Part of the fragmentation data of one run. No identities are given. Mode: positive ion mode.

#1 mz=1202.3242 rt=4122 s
* 249.0311=5
* 251.0965=3
* 265.0114=4
* 267.0271=8
* 281.0090=47
* 295.0712=2
* 324.9500=9
* 326.9516=6
* 340.9693=44
* 355.0010=70
* 369.0824=5
* 415.2303=8
* 429.0557=100
* 503.0673=52
* 577.0421=6
* 947.1537=4
* 1169.2864=5
* 1185.2915=9

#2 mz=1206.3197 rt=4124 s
* 281.1097=38
* 283.0256=65
* 326.9627=30
* 341.0534=52
* 342.0927=47
* 343.0402=52
* 355.0430=56
* 356.0427=100
* 357.0892=83
* 429.0993=97
* 430.1062=53
* 431.1297=98
* 432.1743=65
* 503.1503=52
* 505.0882=47
* 506.0710=68
* 1172.9644=56
* 1189.2507=35

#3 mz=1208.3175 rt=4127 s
* 283.0438=29
* 283.9698=33
* 327.0056=32
* 341.0759=38
* 355.0967=31
* 356.2874=43
* 356.9910=73
* 358.0930=52
* 429.0898=45
* 430.0804=89
* 431.1544=100
* 432.1018=81
* 433.0514=82
* 504.2655=41
* 505.0989=57
* 506.1303=74
* 507.1308=46
* 1174.3135=30

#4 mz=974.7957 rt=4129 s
* 600.5295=4
* 601.5083=5
* 625.5242=7
* 626.5326=16
* 627.5231=23
* 628.5623=15
* 629.5284=9
* 647.5106=4
* 649.4890=5
* 650.5269=11
* 651.5306=13
* 653.6168=3
* 675.5507=5
* 676.5521=12
* 677.5388=15
* 939.8594=5
* 956.9366=5
* 957.7635=100

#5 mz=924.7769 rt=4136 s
* 575.4799=4
* 576.5038=13
* 577.4835=27
* 578.4889=29
* 579.4984=14
* 597.4769=10
* 599.4799=4
* 600.4646=6
* 601.5228=8
* 625.5153=7
* 626.5206=16
* 627.5295=17
* 645.4608=8
* 649.4850=5
* 650.5375=5
* 669.4528=8
* 889.7391=6
* 907.6887=100

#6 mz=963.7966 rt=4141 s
* 599.5649=8
* 601.4024=40
* 602.5251=61
* 617.5619=26
* 618.5694=77
* 625.5565=8
* 626.4398=7
* 642.5377=13
* 648.7980=15
* 649.5992=10
* 663.5704=18
* 664.6294=21
* 665.6353=12
* 666.5178=32
* 904.5399=7
* 928.8383=68
* 945.7743=100
* 946.7430=98

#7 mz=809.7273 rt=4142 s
* 184.0181=26
* 479.4424=13
* 497.4890=12
* 507.5060=15
* 510.5913=18
* 522.5311=17
* 535.5037=19
* 536.5264=17
* 553.5010=17
* 563.5080=14
* 564.5435=13
* 578.5922=9
* 591.5671=16
* 592.6105=23
* 750.5740=9
* 791.7467=60
* 792.5942=33
* 809.7211=100

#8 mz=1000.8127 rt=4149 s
* 649.6339=2
* 650.5741=8
* 651.5673=14
* 652.5629=23
* 653.5748=28
* 654.6011=3
* 655.5701=5
* 676.6673=3
* 677.6029=5
* 678.5742=4
* 679.5953=5
* 700.5536=7
* 701.5375=15
* 702.7197=6
* 703.6230=7
* 965.7428=6
* 982.8889=3
* 983.8105=100

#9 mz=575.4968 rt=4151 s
* 135.0962=9
* 137.0658=7
* 149.0660=9
* 161.0628=8
* 163.0826=14
* 175.1188=8
* 177.1546=7
* 237.1668=7
* 239.1700=29
* 245.1498=24
* 263.1936=59
* 265.1788=7
* 301.2700=9
* 313.2222=32
* 319.1777=98
* 501.4477=18
* 519.4597=9
* 575.4899=100

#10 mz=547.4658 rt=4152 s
* 121.1133=7
* 123.0259=7
* 135.1146=8
* 137.0714=7
* 149.0735=10
* 161.0582=7
* 163.0801=10
* 175.0595=11
* 177.1035=8
* 189.1545=6
* 211.1232=35
* 245.1525=25
* 263.1684=58
* 285.1803=36
* 301.2882=8
* 319.2057=100
* 347.2681=8
* 473.4168=16

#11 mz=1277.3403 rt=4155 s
* 266.9619=17
* 280.9832=33
* 283.1047=11
* 341.0595=28
* 342.2031=9
* 343.1151=11
* 355.1569=100
* 356.1074=41
* 357.1075=20
* 415.1575=11
* 429.1503=79
* 430.1611=42
* 431.1195=31
* 503.1062=50
* 504.1968=34
* 505.1997=26
* 1244.8143=20
* 1259.5110=9

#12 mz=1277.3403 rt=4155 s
* 267.0283=9
* 281.0408=28
* 282.0272=16
* 325.0595=6
* 325.9841=9
* 326.9459=6
* 341.0235=27
* 341.9567=16
* 355.0354=100
* 356.0913=31
* 415.0123=6
* 429.0576=58
* 430.0869=39
* 503.1288=39
* 504.0902=28
* 1243.8296=12
* 1244.4938=6
* 1260.4401=12

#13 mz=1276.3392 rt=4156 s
* 266.9529=8
* 280.9781=31
* 295.0959=3
* 299.0214=3
* 324.9643=10
* 326.9828=6
* 340.9552=27
* 354.9742=100
* 358.9171=3
* 369.1320=6
* 415.0404=8
* 429.0135=86
* 503.0500=49
* 577.0145=6
* 1021.0978=4
* 1242.4902=5
* 1243.2405=10
* 1259.1901=4

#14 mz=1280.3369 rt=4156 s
* 280.9683=49
* 282.0158=36
* 283.0282=22
* 341.0610=40
* 341.9396=22
* 343.0162=43
* 355.0963=58
* 356.1048=61
* 357.0408=66
* 358.2546=28
* 429.0807=100
* 430.0563=57
* 431.0428=86
* 432.1173=36
* 503.1192=52
* 504.2599=37
* 505.0784=47
* 506.0702=30

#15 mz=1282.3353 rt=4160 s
* 280.9894=46
* 282.0505=52
* 341.0626=39
* 341.9901=50
* 343.0530=52
* 355.1782=78
* 356.1159=63
* 357.1217=65
* 358.1666=53
* 360.8849=33
* 429.1403=59
* 430.1584=55
* 431.1119=74
* 432.1552=100
* 504.1642=59
* 505.0926=56
* 506.1527=72
* 507.0894=56

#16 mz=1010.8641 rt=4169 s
* 307.2058=9
* 327.3115=15
* 637.5458=25
* 663.6134=16
* 665.5417=100
* 675.6622=8
* 677.5953=13
* 691.6136=13
* 723.5231=19
* 728.7019=11
* 733.5790=10
* 911.6627=10
* 935.7933=9
* 976.5958=12
* 978.8406=19
* 992.2509=16
* 992.9430=33
* 993.7456=76

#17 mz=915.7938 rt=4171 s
* 552.6058=4
* 576.5275=3
* 599.4351=7
* 600.5149=14
* 601.6361=20
* 602.5302=43
* 603.5717=3
* 615.5182=28
* 616.5112=56
* 617.5718=37
* 618.4966=73
* 633.5986=3
* 642.4652=4
* 659.5537=5
* 772.6804=3
* 880.7284=56
* 897.7693=18
* 898.7283=100

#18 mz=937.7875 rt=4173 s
* 576.5883=3
* 587.5677=3
* 589.6293=8
* 590.6378=13
* 591.5657=5
* 592.6802=4
* 638.5610=9
* 639.5626=10
* 640.5657=20
* 649.6160=6
* 650.5823=13
* 651.5526=5
* 652.6366=9
* 664.5826=7
* 902.8042=8
* 919.8862=8
* 920.8195=100
* 921.5804=5

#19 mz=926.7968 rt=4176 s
* 578.5780=6
* 579.5642=9
* 580.5576=11
* 581.6180=5
* 599.3958=5
* 600.5278=8
* 601.5238=9
* 602.5393=5
* 603.5363=6
* 626.5280=7
* 627.5245=12
* 628.5392=17
* 629.5663=18
* 671.6146=2
* 891.7570=6
* 908.8540=7
* 909.7872=100
* 910.5707=3

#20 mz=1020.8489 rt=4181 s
* 551.5742=38
* 576.8568=28
* 623.6320=27
* 631.2960=27
* 667.5579=18
* 675.4789=31
* 738.6702=25
* 879.0608=17
* 942.6143=21
* 943.8582=21
* 960.8370=23
* 961.6548=20
* 978.7986=17
* 985.5208=36
* 986.4810=30
* 993.0834=18
* 1002.7866=100
* 1003.6082=82

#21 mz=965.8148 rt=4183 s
* 578.5193=13
* 602.6158=11
* 603.5084=25
* 604.5558=33
* 616.6749=8
* 617.8080=9
* 619.6234=19
* 620.5771=30
* 644.6833=15
* 665.6432=22
* 666.5508=18
* 668.6686=10
* 709.5786=22
* 929.8328=9
* 930.8436=42
* 947.7311=84
* 948.7916=100
* 965.8114=68

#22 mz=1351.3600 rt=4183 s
* 281.0622=23
* 281.9968=9
* 324.9500=19
* 326.9664=13
* 340.9710=52
* 342.0475=18
* 343.0501=7
* 355.0527=75
* 356.0699=41
* 357.0060=25
* 415.1850=8
* 429.0668=100
* 430.0773=40
* 431.1196=32
* 503.1370=29
* 504.0739=23
* 505.1084=19
* 1319.1656=15

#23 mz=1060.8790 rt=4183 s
* 551.4821=45
* 593.5503=39
* 614.7057=68
* 637.6559=29
* 820.6725=27
* 902.7589=36
* 950.1396=31
* 984.8469=30
* 986.0492=43
* 986.8523=33
* 997.8678=36
* 1002.8979=54
* 1003.7922=53
* 1007.1700=27
* 1007.8428=35
* 1026.0101=23
* 1042.8447=100
* 1044.0626=47

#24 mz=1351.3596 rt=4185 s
* 281.0379=26
* 281.9658=7
* 324.9379=11
* 326.9795=7
* 341.0335=43
* 341.9026=17
* 355.0622=92
* 355.9756=33
* 369.1969=7
* 429.0269=100
* 430.0592=55
* 503.0798=39
* 504.0853=28
* 576.9995=10
* 652.2630=5
* 873.9950=8
* 1111.8629=8
* 1317.8615=12

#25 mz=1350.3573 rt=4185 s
* 280.9710=18
* 324.9672=11
* 326.9019=8
* 340.9418=31
* 341.7380=2
* 355.0005=78
* 359.0117=2
* 369.1306=4
* 415.0327=6
* 429.0323=100
* 503.0554=40
* 576.9872=5
* 651.2728=2
* 1095.1641=5
* 1317.0933=14

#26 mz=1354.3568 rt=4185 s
* 281.1097=23
* 325.0522=16
* 326.9901=19
* 341.0250=26
* 342.0718=28
* 342.8755=27
* 355.0726=100
* 356.0638=54
* 357.0908=56
* 358.0070=13
* 429.0958=71
* 430.1774=45
* 431.0900=84
* 432.1068=25
* 503.2346=36
* 504.3141=32
* 505.1033=31
* 1321.1631=24

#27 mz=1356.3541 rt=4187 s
* 281.0098=31
* 282.0273=27
* 283.0478=27
* 283.9912=28
* 340.9723=32
* 343.1053=52
* 355.0354=76
* 356.1445=39
* 357.1271=96
* 357.9613=52
* 359.1236=28
* 429.1022=50
* 430.0481=48
* 431.1634=100
* 432.1237=68
* 433.1005=49
* 505.1647=32
* 1323.1780=37

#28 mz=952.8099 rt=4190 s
* 601.5511=4
* 602.5306=7
* 603.5278=9
* 604.5350=5
* 605.5198=10
* 606.5332=11
* 607.6553=5
* 627.4886=7
* 628.5417=5
* 629.5403=6
* 651.5031=5
* 652.5167=10
* 653.4957=14
* 654.6062=9
* 655.5441=10
* 917.8059=5
* 934.8118=4
* 935.7972=100

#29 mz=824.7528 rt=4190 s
* 523.5093=22
* 524.5149=58
* 525.4877=60
* 549.5129=23
* 550.5436=77
* 551.5129=100
* 552.5336=12
* 553.5453=10
* 577.5521=15
* 578.5327=63
* 579.5343=88
* 607.5413=4
* 807.7416=21

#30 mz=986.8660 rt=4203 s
* 269.2520=8
* 355.3115=34
* 606.7731=11
* 629.7418=15
* 639.5186=10
* 641.5800=100
* 653.6445=9
* 665.5349=66
* 671.5690=10
* 894.7983=9
* 911.7809=10
* 926.8790=22
* 928.1163=12
* 941.1216=8
* 951.7493=9
* 954.8868=8
* 968.8497=55
* 969.8921=81

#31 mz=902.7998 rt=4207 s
* 575.5024=3
* 576.5110=4
* 577.4991=4
* 601.5717=23
* 602.5359=78
* 603.5231=93
* 604.5229=30
* 605.5265=34
* 628.5085=5
* 629.5787=7
* 867.7618=10
* 884.9613=6
* 885.7449=100
* 886.4546=3

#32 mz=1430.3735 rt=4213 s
* 297.8862=17
* 324.9086=48
* 327.1063=21
* 341.0521=63
* 342.0808=66
* 355.1423=100
* 357.1466=48
* 429.1942=9
* 431.2228=89
* 433.1796=8
* 434.0992=12
* 504.2914=54
* 505.1198=33
* 506.1690=7
* 727.1107=29
* 876.3135=22
* 1173.3102=35
* 1397.4712=36

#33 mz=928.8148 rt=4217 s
* 600.5339=3
* 601.5345=7
* 602.5508=12
* 603.5349=13
* 604.5498=4
* 605.5361=4
* 627.5896=5
* 628.5854=19
* 629.5405=24
* 630.5533=13
* 631.5649=16
* 893.7649=6
* 910.7982=7
* 911.7999=100
* 912.6289=3

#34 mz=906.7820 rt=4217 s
* 311.1442=4
* 561.5186=100
* 591.4751=10
* 593.6133=5
* 609.5868=12
* 615.5830=5
* 623.5604=11
* 624.5016=8
* 625.6160=10
* 626.5890=5
* 633.5243=14
* 647.4913=6
* 649.5138=24
* 650.4462=4
* 871.8475=11
* 888.9454=8
* 889.7695=77
* 906.7877=32

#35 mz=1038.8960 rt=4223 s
* 341.2931=17
* 631.5015=15
* 693.7567=34
* 714.7883=19
* 756.6669=15
* 757.7317=16
* 766.6821=15
* 821.5710=24
* 936.8199=19
* 945.8895=21
* 963.6425=17
* 964.6165=14
* 978.9944=32
* 980.9146=25
* 1001.4047=17
* 1008.2466=15
* 1021.0647=100
* 1021.9199=45

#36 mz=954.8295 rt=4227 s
* 605.5698=4
* 606.5828=3
* 607.5526=6
* 608.5481=7
* 609.5801=4
* 628.5739=4
* 629.5919=7
* 630.5349=5
* 631.5319=5
* 653.5758=5
* 654.5698=11
* 655.5618=14
* 656.6007=6
* 657.5975=9
* 681.5599=4
* 919.8840=6
* 937.7650=100
* 938.5004=3

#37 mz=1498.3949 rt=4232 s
* 324.9977=10
* 326.8324=5
* 340.9538=52
* 355.1107=34
* 429.0784=100
* 502.9828=44
* 1184.4572=24
* 1249.0853=8
* 1454.7223=10
* 1459.1016=10
* 1462.5476=4
* 1464.3502=15
* 1465.2445=6

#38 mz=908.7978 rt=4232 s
* 311.2166=4
* 313.2607=2
* 559.6215=2
* 561.5507=36
* 579.5720=7
* 580.5504=6
* 587.5731=6
* 611.5684=17
* 623.5659=3
* 635.6277=2
* 649.6287=7
* 650.5643=2
* 651.5463=6
* 652.5598=3
* 873.7928=2
* 891.7726=100
* 892.4379=6

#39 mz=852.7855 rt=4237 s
* 550.6968=2
* 551.5589=13
* 552.5463=42
* 553.5267=45
* 577.5898=25
* 578.5599=85
* 579.5057=100
* 607.5858=2
* 835.7592=11

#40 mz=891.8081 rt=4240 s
* 561.5794=65
* 563.5452=23
* 575.5934=36
* 576.5486=43
* 579.5245=29
* 593.5671=31
* 594.5526=45
* 604.5369=23
* 609.5314=22
* 611.5278=38
* 617.5377=36
* 618.5589=52
* 635.6612=22
* 649.5530=54
* 651.6681=23
* 873.8214=44
* 874.7952=66
* 891.7975=100

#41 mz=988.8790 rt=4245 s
* 509.2342=30
* 604.7893=24
* 605.9155=19
* 632.5168=17
* 649.7665=18
* 650.5778=24
* 664.0134=24
* 671.6536=29
* 674.6549=17
* 705.7712=21
* 706.7631=41
* 709.1970=19
* 723.9126=20
* 890.9651=20
* 928.6757=39
* 930.8530=35
* 970.8846=100
* 971.8619=64

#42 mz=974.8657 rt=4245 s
* 577.6946=17
* 579.6332=24
* 605.4515=18
* 627.5452=28
* 628.5369=27
* 629.6434=62
* 653.7373=34
* 673.6498=18
* 675.6348=17
* 701.6243=25
* 791.7039=14
* 857.6127=14
* 877.8771=15
* 899.6665=15
* 914.8206=16
* 939.7727=26
* 956.8495=79
* 957.8623=100

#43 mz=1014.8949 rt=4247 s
* 533.5844=17
* 577.5389=24
* 653.6101=21
* 654.5730=22
* 669.6956=27
* 671.6869=27
* 680.8562=18
* 798.7070=22
* 826.8735=21
* 843.7678=43
* 899.5546=20
* 938.8307=24
* 954.8944=18
* 956.7933=35
* 961.7932=22
* 966.8210=28
* 996.9675=100
* 997.9119=58

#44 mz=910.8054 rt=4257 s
* 563.5547=22
* 564.5474=57
* 565.5179=61
* 577.5818=6
* 579.5795=6
* 580.5699=5
* 610.6023=8
* 611.5847=9
* 625.5958=12
* 626.5135=16
* 627.5348=10
* 637.6772=8
* 651.6997=6
* 652.5912=13
* 653.6338=22
* 654.6485=5
* 892.8136=17
* 893.8197=100

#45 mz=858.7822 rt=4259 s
* 184.0586=4
* 441.3963=9
* 442.4507=11
* 509.5121=37
* 535.4899=4
* 537.4874=4
* 561.5737=5
* 563.4846=6
* 585.5847=14
* 592.5336=8
* 599.5653=5
* 600.5137=13
* 601.6048=20
* 602.5610=10
* 627.6813=4
* 840.7240=7
* 841.8597=100
* 858.7943=8

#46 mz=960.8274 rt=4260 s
* 611.5642=18
* 613.5842=19
* 615.5953=31
* 617.5515=9
* 624.4045=5
* 627.5391=6
* 635.6287=9
* 639.5879=17
* 645.6804=7
* 661.7010=10
* 675.5903=6
* 678.5820=8
* 679.6683=5
* 680.6180=5
* 701.5889=8
* 925.8831=16
* 942.9144=16
* 943.8403=100

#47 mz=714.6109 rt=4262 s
* 243.1822=2
* 257.1697=2
* 259.1505=2
* 342.2406=2
* 369.2797=100
* 373.6566=2
* 568.2522=3
* 592.3750=2
* 640.6246=2
* 678.5176=2
* 696.5797=14
* 697.6256=22
* 698.6880=4

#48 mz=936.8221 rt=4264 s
* 587.5329=12
* 589.5670=14
* 590.5743=28
* 591.6321=32
* 605.5454=4
* 613.6006=4
* 615.6271=4
* 637.6116=9
* 639.5635=8
* 651.5054=12
* 652.5800=9
* 653.5823=8
* 678.6270=7
* 679.5839=9
* 918.7549=8
* 919.8088=100
* 920.5499=5
* 936.8311=14

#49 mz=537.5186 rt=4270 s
* 113.1334=11
* 123.0792=8
* 127.1054=13
* 141.1629=20
* 155.1797=26
* 169.1225=22
* 183.2118=7
* 225.1675=43
* 239.2173=18
* 263.3085=27
* 280.7050=13
* 281.3113=100
* 297.2333=34
* 504.1669=13
* 505.2074=7
* 519.4890=16
* 520.1428=56
* 521.1231=14

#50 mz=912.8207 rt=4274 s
* 297.2122=5
* 315.2301=24
* 316.2614=12
* 371.2756=10
* 563.5198=9
* 564.5541=24
* 565.5352=17
* 579.5464=17
* 580.5245=24
* 612.5325=9
* 613.6201=10
* 627.5132=24
* 628.5635=33
* 655.5664=15
* 656.5785=30
* 893.9299=6
* 894.8516=29
* 895.7915=100

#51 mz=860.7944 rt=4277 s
* 537.5581=9
* 538.5244=18
* 539.5814=18
* 561.5571=20
* 563.5059=33
* 575.5286=8
* 578.5039=2
* 586.5458=3
* 587.5306=48
* 588.2203=3
* 589.5831=5
* 601.6617=6
* 602.5616=7
* 603.5342=8
* 604.5974=4
* 842.6738=8
* 843.7496=100
* 844.4962=2

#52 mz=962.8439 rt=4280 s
* 587.5475=4
* 589.6712=5
* 613.6003=7
* 615.5872=15
* 616.6433=3
* 617.5754=13
* 623.7072=4
* 629.6635=3
* 637.5758=4
* 663.6465=5
* 677.6367=4
* 678.5425=8
* 679.6434=7
* 703.6302=3
* 927.9098=7
* 944.9358=11
* 945.7911=100
* 946.6495=4

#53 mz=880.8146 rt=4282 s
* 551.5066=4
* 552.5343=11
* 553.5443=11
* 577.5789=20
* 578.5538=70
* 579.5413=83
* 580.5359=48
* 581.5492=49
* 605.6143=22
* 606.5997=82
* 607.5524=100
* 608.2158=5
* 863.8115=18

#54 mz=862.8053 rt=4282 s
* 562.5629=12
* 563.5880=29
* 564.5858=18
* 565.6089=26
* 575.6188=8
* 577.5934=14
* 578.5096=12
* 579.5000=7
* 580.5854=13
* 587.5621=7
* 588.5461=17
* 589.5112=45
* 603.6679=5
* 605.6365=10
* 606.5737=14
* 827.8521=8
* 844.8123=8
* 845.7919=100

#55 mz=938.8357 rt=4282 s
* 313.1877=11
* 315.2058=20
* 341.2961=12
* 579.4118=14
* 591.6326=11
* 605.5529=18
* 606.6246=23
* 607.5859=16
* 608.6061=11
* 653.5822=53
* 654.5532=57
* 655.5510=14
* 656.5771=12
* 681.5891=15
* 682.5963=12
* 919.8103=15
* 920.8577=40
* 921.8142=100

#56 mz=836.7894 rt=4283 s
* 184.1024=34
* 517.4868=27
* 535.4465=38
* 537.5441=52
* 538.6123=89
* 539.6061=67
* 545.4685=21
* 549.4435=27
* 551.3568=29
* 562.5869=63
* 563.4797=100
* 565.6753=23
* 577.5500=33
* 591.5297=32
* 607.6735=26
* 801.6680=29
* 818.7782=41
* 819.8162=72

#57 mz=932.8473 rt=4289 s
* 577.6045=9
* 578.5007=20
* 579.5492=17
* 603.5505=11
* 604.5519=34
* 605.5679=42
* 606.5894=22
* 607.5988=23
* 629.5949=9
* 630.6049=25
* 631.5863=49
* 632.5919=75
* 633.5814=87
* 657.5830=9
* 658.6066=43
* 659.5963=56
* 897.8303=11
* 915.8387=100

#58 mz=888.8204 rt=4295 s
* 530.5935=6
* 564.6027=10
* 565.5867=13
* 577.5482=6
* 578.6187=10
* 588.5169=6
* 589.5731=11
* 591.6174=9
* 603.5366=55
* 604.5496=100
* 605.5801=43
* 606.5856=89
* 615.5330=14
* 631.5630=16
* 632.5971=31
* 870.8324=34
* 871.8036=98
* 888.8134=7

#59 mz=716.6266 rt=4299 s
* 184.1102=4
* 285.2305=5
* 313.2391=6
* 369.3260=100
* 378.3669=5
* 395.4460=5
* 482.5695=3
* 513.5822=3
* 525.3640=3
* 575.5552=32
* 595.0835=4
* 623.5344=7
* 644.6122=4
* 656.6394=6
* 673.8323=5
* 682.4843=5
* 698.4640=30
* 699.6658=41

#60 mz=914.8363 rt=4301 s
* 555.6034=5
* 563.5786=5
* 564.5909=16
* 565.5950=15
* 575.5284=6
* 601.7180=7
* 602.7012=6
* 615.6927=10
* 629.6150=31
* 630.6119=37
* 631.6208=6
* 632.6740=7
* 641.5753=8
* 657.5981=19
* 658.6143=27
* 895.9126=6
* 896.9370=27
* 897.8629=100

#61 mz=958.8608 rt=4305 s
* 605.5341=4
* 606.5895=4
* 607.5586=4
* 631.5490=5
* 633.6555=4
* 634.6278=4
* 635.6783=4
* 656.6285=14
* 657.5973=15
* 658.5963=10
* 659.6020=12
* 660.6246=5
* 661.6639=8
* 684.5920=11
* 685.6270=15
* 923.9172=9
* 941.8418=100
* 942.4974=4

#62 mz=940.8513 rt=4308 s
* 343.2998=4
* 563.6194=4
* 564.5648=7
* 565.6355=5
* 580.6371=4
* 590.5921=6
* 591.6152=9
* 592.6042=5
* 593.6158=5
* 640.5920=4
* 641.6035=6
* 655.6608=13
* 656.5682=15
* 683.6456=10
* 684.5966=11
* 921.9053=6
* 922.8882=17
* 923.8428=100

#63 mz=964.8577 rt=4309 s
* 587.7043=4
* 589.5397=11
* 615.7581=6
* 617.6629=12
* 619.6705=12
* 631.6807=3
* 635.6476=3
* 652.7026=4
* 665.7000=7
* 679.5828=7
* 681.6604=3
* 682.7426=3
* 707.7725=4
* 708.6295=3
* 904.9103=3
* 930.0122=5
* 946.7601=6
* 947.8779=100

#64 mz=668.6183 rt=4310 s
* 370.3323=100
* 371.3135=78
* 381.4516=2
* 633.5599=3
* 650.7471=11
* 651.6636=15

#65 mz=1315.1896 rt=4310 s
* 687.7339=34
* 755.6554=100
* 1045.0764=85
* 1051.8232=88
* 1074.1422=51
* 1142.1539=74
* 1179.9340=17
* 1297.4125=67
* 1298.2457=33
* 1299.3109=33

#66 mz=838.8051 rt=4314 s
* 184.0471=49
* 519.4767=12
* 537.6550=25
* 538.6590=27
* 539.4984=30
* 551.5696=14
* 552.6405=15
* 563.6237=29
* 564.5689=58
* 565.5828=100
* 581.1297=11
* 583.6716=11
* 593.6175=24
* 621.6109=12
* 779.6781=17
* 791.7028=9
* 820.7203=45
* 821.8479=69

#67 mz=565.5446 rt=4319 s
* 123.0690=34
* 127.1315=35
* 141.0830=40
* 155.1676=69
* 183.2083=39
* 225.1832=68
* 253.2965=33
* 264.1520=31
* 281.1899=66
* 282.2679=64
* 283.2593=35
* 290.2437=71
* 291.3224=62
* 307.3421=72
* 308.3433=100
* 309.2237=97
* 325.3064=37
* 547.4165=50

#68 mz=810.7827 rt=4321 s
* 184.0026=100
* 184.9512=4
* 453.4026=3
* 509.5524=7
* 537.5623=65
* 551.5540=5
* 565.6113=6
* 669.6202=10
* 734.9866=3
* 751.5245=11
* 752.6017=3
* 766.7959=3
* 774.4103=5
* 776.6229=4
* 792.6708=14
* 793.6998=24
* 794.6017=3
* 810.7748=16

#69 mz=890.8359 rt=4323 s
* 551.5449=7
* 563.5637=9
* 564.5555=11
* 565.5377=15
* 577.6006=10
* 589.5549=19
* 590.5874=17
* 591.5462=40
* 592.6392=8
* 593.6644=13
* 603.5358=15
* 605.5781=9
* 606.5675=12
* 608.5640=7
* 616.6065=6
* 617.5771=41
* 872.9304=8
* 873.8267=100

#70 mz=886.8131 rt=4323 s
* 287.3116=5
* 537.5953=5
* 561.7792=3
* 565.5604=100
* 585.5337=8
* 587.6046=4
* 589.6531=7
* 599.5190=8
* 601.6144=11
* 602.6045=3
* 603.6867=4
* 613.5742=13
* 629.5609=31
* 646.5607=2
* 868.9241=12
* 869.7885=71

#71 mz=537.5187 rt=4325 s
* 99.0861=19
* 127.0652=23
* 137.1748=8
* 155.1942=37
* 225.1507=65
* 235.2304=7
* 239.1646=22
* 253.2647=9
* 263.2753=27
* 281.1682=100
* 281.9890=14
* 297.3260=38
* 309.1928=6
* 504.1526=35
* 505.1311=13
* 519.4670=28
* 520.1707=78
* 521.2605=31

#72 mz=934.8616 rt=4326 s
* 551.6051=6
* 577.5845=13
* 578.5750=46
* 579.5806=36
* 580.5768=6
* 604.5968=10
* 605.6141=31
* 606.5958=66
* 607.5974=66
* 631.6201=21
* 632.6227=62
* 633.6429=96
* 634.6456=88
* 635.6450=100
* 659.6467=16
* 660.6407=60
* 661.6157=77
* 917.8569=58

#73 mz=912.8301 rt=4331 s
* 240.1839=6
* 563.5984=4
* 565.5557=25
* 591.6611=7
* 593.6825=6
* 599.5419=4
* 606.6287=4
* 611.6438=5
* 627.5260=56
* 628.5753=23
* 629.5721=12
* 630.6959=9
* 639.5027=5
* 655.5712=100
* 656.5552=9
* 894.8079=6
* 895.8397=49
* 912.8212=52

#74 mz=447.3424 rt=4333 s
* 85.0734=22
* 99.0473=19
* 141.0451=80
* 148.9999=6
* 289.0884=100
* 307.1028=35
* 429.3525=3
* 430.9973=8

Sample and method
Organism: Mus musculus
Method: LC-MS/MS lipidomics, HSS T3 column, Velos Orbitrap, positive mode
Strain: C57BL/6J
Material: lung
Data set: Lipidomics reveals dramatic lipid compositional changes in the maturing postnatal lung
